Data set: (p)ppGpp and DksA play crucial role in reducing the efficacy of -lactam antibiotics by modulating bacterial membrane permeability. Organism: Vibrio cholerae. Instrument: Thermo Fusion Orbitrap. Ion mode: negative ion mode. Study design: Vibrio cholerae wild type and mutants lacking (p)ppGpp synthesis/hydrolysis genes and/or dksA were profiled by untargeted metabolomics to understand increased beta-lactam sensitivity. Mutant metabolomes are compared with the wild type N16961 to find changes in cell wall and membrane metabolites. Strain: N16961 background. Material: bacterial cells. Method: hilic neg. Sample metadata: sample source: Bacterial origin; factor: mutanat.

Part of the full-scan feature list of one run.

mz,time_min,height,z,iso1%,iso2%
231.045,2.59,3.6e4,-,-,-
185.057,2.59,1.1e4,-,-,-
487.132,2.59,8.0e3,-,-,-
401.241,2.59,7.5e3,-,-,-
506.691,2.59,6.2e3,-,-,-
309.916,2.59,5.1e3,-,-,-
280.036,2.62,3.4e4,-,-,-
244.060,2.62,1.9e4,-,-,-
318.992,2.62,1.5e4,-,-,-
402.128,2.62,7.2e3,-,-,-
283.786,2.62,6.7e3,-,-,-
414.972,2.62,6.2e3,-,-,-
508.689,2.62,6.0e3,-,-,-
140.986,2.62,5.5e3,-,-,-
502.834,2.62,5.5e3,-,-,-
306.941,2.62,5.0e3,-,-,-
430.762,2.62,4.9e3,-,-,-
286.177,2.65,4.5e4,-,-,-
316.995,2.65,4.2e4,-,-,-
309.026,2.65,3.1e4,-,-,-
192.990,2.65,2.5e4,-,-,-
110.025,2.65,2.5e4,-,-,-
417.057,2.65,1.7e4,-,-,-
392.925,2.65,1.7e4,-,-,-
292.925,2.65,1.3e4,-,-,-
358.826,2.65,1.0e4,-,-,-
194.987,2.65,9.6e3,-,-,-
203.019,2.65,9.3e3,-,-,-
279.095,2.65,9.2e3,-,-,-
322.154,2.65,8.8e3,-,-,-
400.956,2.65,8.3e3,-,-,-
153.030,2.65,7.2e3,-,-,-
316.970,2.65,6.8e3,-,-,-
130.957,2.65,6.7e3,-,-,-
302.954,2.65,6.4e3,-,-,-
261.893,2.65,5.7e3,-,-,-
127.001,2.68,4.5e4,-,-,-
218.993,2.68,4.2e4,-,-,-
405.079,2.68,4.0e4,1,15,-
390.928,2.68,2.3e4,-,-,-
202.987,2.68,1.7e4,-,-,-
91.003,2.68,1.7e4,-,-,-
466.857,2.68,8.9e3,-,-,-
347.073,2.68,8.8e3,-,-,-
280.284,2.68,8.2e3,-,-,-
490.989,2.68,7.7e3,-,-,-
311.050,2.68,6.8e3,-,-,-
425.001,2.68,6.7e3,-,-,-
456.891,2.68,5.4e3,-,-,-
151.026,2.71,1.8e4,-,-,-
377.084,2.71,1.8e4,-,-,-
573.819,2.71,1.3e4,-,-,-
434.935,2.71,1.2e4,-,-,-
448.088,2.71,1.2e4,-,-,-
213.150,2.71,5.2e3,-,-,-
361.713,2.71,5.2e3,-,-,-
421.959,2.74,4.9e4,1,14,73
374.019,2.74,3.7e4,-,-,-
497.888,2.74,3.1e4,-,-,-
372.070,2.74,2.8e4,-,-,-
358.055,2.74,2.5e4,-,-,-
495.891,2.74,2.4e4,-,-,-
332.052,2.74,1.9e4,-,-,-
384.003,2.74,1.6e4,-,-,-
541.190,2.74,1.5e4,-,-,-
436.932,2.74,1.4e4,-,-,-
386.000,2.74,1.3e4,-,-,-
499.886,2.74,1.2e4,-,-,-
645.754,2.74,1.1e4,-,-,-
569.824,2.74,1.0e4,-,-,-
398.028,2.74,9.5e3,-,-,-
405.985,2.74,9.3e3,-,-,-
647.751,2.74,8.6e3,-,-,-
407.982,2.74,8.6e3,-,-,-
479.917,2.74,8.5e3,-,-,-
408.057,2.74,5.1e3,-,-,-
133.014,2.77,4.4e4,-,-,-
316.188,2.77,2.6e4,-,-,-
202.072,2.77,1.5e4,-,-,-
102.957,2.77,1.0e4,-,-,-
118.931,2.80,5.1e4,-,-,-
329.085,2.80,2.6e4,-,-,-
281.055,2.80,2.0e4,-,-,-
309.095,2.80,1.4e4,-,-,-
493.204,2.80,1.3e4,-,-,-
99.009,2.83,4.8e4,-,-,-
88.040,2.83,3.8e4,-,-,-
153.019,2.83,3.0e4,-,-,-
196.025,2.83,1.4e4,-,-,-
421.110,2.83,1.2e4,-,-,-
326.209,2.83,8.9e3,-,-,-
166.080,2.83,8.1e3,-,-,-
283.052,2.83,7.8e3,-,-,-
289.053,2.83,6.9e3,-,-,-
199.038,2.86,4.9e4,-,-,-
144.066,2.86,4.7e4,-,-,-
318.167,2.86,4.7e4,-,-,-
74.025,2.86,4.2e4,-,-,-
272.162,2.86,4.1e4,-,-,-
102.020,2.86,3.9e4,-,-,-
103.040,2.86,3.4e4,-,-,-
357.215,2.86,3.2e4,-,-,-
133.051,2.86,3.0e4,-,-,-
142.051,2.86,3.0e4,-,-,-
126.020,2.86,2.8e4,-,-,-
155.035,2.86,2.6e4,-,-,-
225.088,2.86,2.3e4,-,-,-
400.198,2.86,2.2e4,-,-,-
232.119,2.86,2.1e4,-,-,-
130.087,2.86,2.1e4,-,-,-
85.029,2.86,1.8e4,-,-,-
176.056,2.86,1.8e4,-,-,-
227.104,2.86,1.7e4,-,-,-
221.093,2.86,1.5e4,-,-,-
143.035,2.86,1.5e4,-,-,-
158.046,2.86,1.5e4,-,-,-
262.093,2.86,1.3e4,-,-,-
189.040,2.86,1.2e4,-,-,-
82.030,2.86,7.7e3,-,-,-
100.040,2.86,6.4e3,-,-,-
108.021,2.86,5.6e3,-,-,-
173.057,2.89,4.8e4,-,-,-
359.194,2.89,4.6e4,-,-,-
163.061,2.89,4.5e4,-,-,-
127.040,2.89,3.8e4,-,-,-
165.023,2.89,3.3e4,-,-,-
315.168,2.89,3.1e4,-,-,-
262.039,2.89,3.1e4,-,-,-
328.188,2.89,3.1e4,-,-,-
329.183,2.89,3.1e4,-,-,-
168.981,2.89,3.0e4,-,-,-
392.183,2.89,2.8e4,-,-,-
192.051,2.89,2.7e4,-,-,-
171.066,2.89,2.7e4,-,-,-
192.034,2.89,2.5e4,-,-,-
129.019,2.89,2.3e4,-,-,-
298.177,2.89,2.3e4,-,-,-
243.135,2.89,2.2e4,-,-,-
221.046,2.89,2.2e4,-,-,-
173.045,2.89,2.1e4,-,-,-
278.115,2.89,2.1e4,-,-,-
130.051,2.89,1.9e4,-,-,-
156.067,2.89,1.7e4,-,-,-
301.152,2.89,1.6e4,-,-,-
164.058,2.89,1.6e4,-,-,-
250.973,2.89,1.6e4,-,-,-
72.993,2.89,1.6e4,-,-,-
99.045,2.89,1.5e4,-,-,-
245.078,2.89,1.4e4,-,-,-
175.061,2.89,1.2e4,-,-,-
292.131,2.89,1.1e4,-,-,-
179.020,2.89,9.7e3,-,-,-
127.076,2.89,9.3e3,-,-,-
185.009,2.89,8.8e3,-,-,-
225.098,2.92,4.1e4,-,-,-
358.199,2.92,3.6e4,-,-,-
345.178,2.92,3.2e4,-,-,-
103.004,2.92,2.7e4,-,-,-
301.141,2.92,2.5e4,-,-,-
372.214,2.92,2.2e4,-,-,-
173.093,2.92,1.8e4,-,-,-
242.044,2.92,1.5e4,-,-,-
213.985,2.92,1.5e4,-,-,-
199.025,2.92,1.3e4,-,-,-
207.051,2.92,1.2e4,-,-,-
96.009,2.92,1.0e4,-,-,-
325.011,2.92,8.8e3,-,-,-
211.082,2.92,7.5e3,-,-,-
215.020,2.92,7.2e3,-,-,-
158.127,2.92,6.4e3,-,-,-
212.056,2.92,5.6e3,-,-,-
289.000,2.95,4.6e4,-,-,-
71.014,2.95,4.4e4,-,-,-
195.051,2.95,3.7e4,-,-,-
165.040,2.95,3.1e4,-,-,-
177.004,2.95,3.1e4,-,-,-
246.098,2.95,2.6e4,-,-,-
287.055,2.95,2.5e4,-,-,-
288.893,2.95,2.3e4,-,-,-
216.088,2.95,1.6e4,-,-,-
199.049,2.95,1.5e4,-,-,-
364.930,2.95,1.3e4,-,-,-
201.054,2.95,1.1e4,-,-,-
290.890,2.95,1.0e4,-,-,-
248.973,2.95,9.6e3,-,-,-
178.952,2.95,9.3e3,-,-,-
160.986,2.95,9.1e3,-,-,-
284.162,2.95,8.4e3,-,-,-
234.158,2.95,7.8e3,-,-,-
380.889,2.95,7.0e3,-,-,-
452.278,2.95,6.6e3,-,-,-
362.933,2.98,1.7e4,-,-,-
216.908,2.98,1.7e4,-,-,-
269.249,2.98,1.6e4,-,-,-
251.044,2.98,1.6e4,-,-,-
467.244,2.98,1.5e4,1,38,-
135.045,2.98,1.5e4,-,-,-
375.131,2.98,1.3e4,-,-,-
109.041,2.98,1.3e4,-,-,-
177.092,2.98,1.1e4,-,-,-
